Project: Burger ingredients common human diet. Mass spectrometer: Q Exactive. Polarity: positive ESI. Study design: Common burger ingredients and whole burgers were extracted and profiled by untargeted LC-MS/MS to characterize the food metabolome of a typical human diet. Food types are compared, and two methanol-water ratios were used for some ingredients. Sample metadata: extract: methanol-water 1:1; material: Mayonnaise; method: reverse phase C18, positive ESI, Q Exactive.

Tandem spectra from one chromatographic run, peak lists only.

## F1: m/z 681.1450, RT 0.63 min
395.054 = 4
365.106 = 82
335.033 = 87
267.045 = 100
203.053 = 25
177.026 = 4
172.980 = 3
147.003 = 4
104.992 = 2
90.977 = 3

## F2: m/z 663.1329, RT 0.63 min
527.158 = 22
497.086 = 7
429.099 = 12
367.112 = 4
365.106 = 100
347.096 = 5
335.034 = 4
267.045 = 9
203.053 = 3
104.993 = 3

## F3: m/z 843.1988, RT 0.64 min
527.159 = 3
483.020 = 2
367.111 = 4
366.110 = 4
365.106 = 100
335.033 = 20
289.028 = 5
280.093 = 2
267.045 = 23
203.053 = 10

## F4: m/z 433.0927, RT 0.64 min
365.106 = 100
267.045 = 92
225.035 = 4
207.024 = 16
189.014 = 5
177.013 = 6
147.003 = 16
119.008 = 5
104.992 = 14
62.982 = 6

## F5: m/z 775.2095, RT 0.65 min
387.087 = 11
365.106 = 57
267.045 = 100
225.035 = 6
207.024 = 35
203.053 = 7
189.013 = 8
147.003 = 18
119.008 = 6
104.992 = 10

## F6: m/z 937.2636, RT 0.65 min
527.158 = 32
429.099 = 26
366.109 = 16
365.106 = 100
267.046 = 42
207.024 = 20
203.053 = 56
147.003 = 10
91.889 = 8
80.948 = 9

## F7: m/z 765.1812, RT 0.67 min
527.158 = 5
423.064 = 24
387.089 = 1
365.106 = 100
267.045 = 8
207.024 = 2
203.053 = 2
80.948 = 69

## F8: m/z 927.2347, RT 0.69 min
585.117 = 11
527.240 = 3
527.159 = 100
407.320 = 2
365.106 = 21
347.097 = 6
267.046 = 4
203.054 = 6
91.890 = 3
80.948 = 17

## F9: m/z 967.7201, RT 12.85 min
864.148 = 7
668.317 = 8
567.617 = 8
549.411 = 36
548.169 = 8
441.299 = 100
299.222 = 8
130.070 = 7
95.086 = 9
91.889 = 10

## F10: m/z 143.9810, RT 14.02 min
143.981 = 6
120.965 = 47
102.954 = 9
91.028 = 15
88.023 = 42
80.016 = 8
79.018 = 100
70.013 = 45
61.928 = 7
56.965 = 14

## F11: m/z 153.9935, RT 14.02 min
119.957 = 16
117.960 = 12
113.017 = 26
112.018 = 11
101.011 = 100
99.006 = 17
98.007 = 9
92.006 = 13
90.001 = 63
89.002 = 33

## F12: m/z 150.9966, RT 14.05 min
131.974 = 15
128.019 = 30
113.964 = 57
112.967 = 35
110.020 = 15
100.024 = 13
98.014 = 54
89.008 = 19
87.004 = 100
77.999 = 27
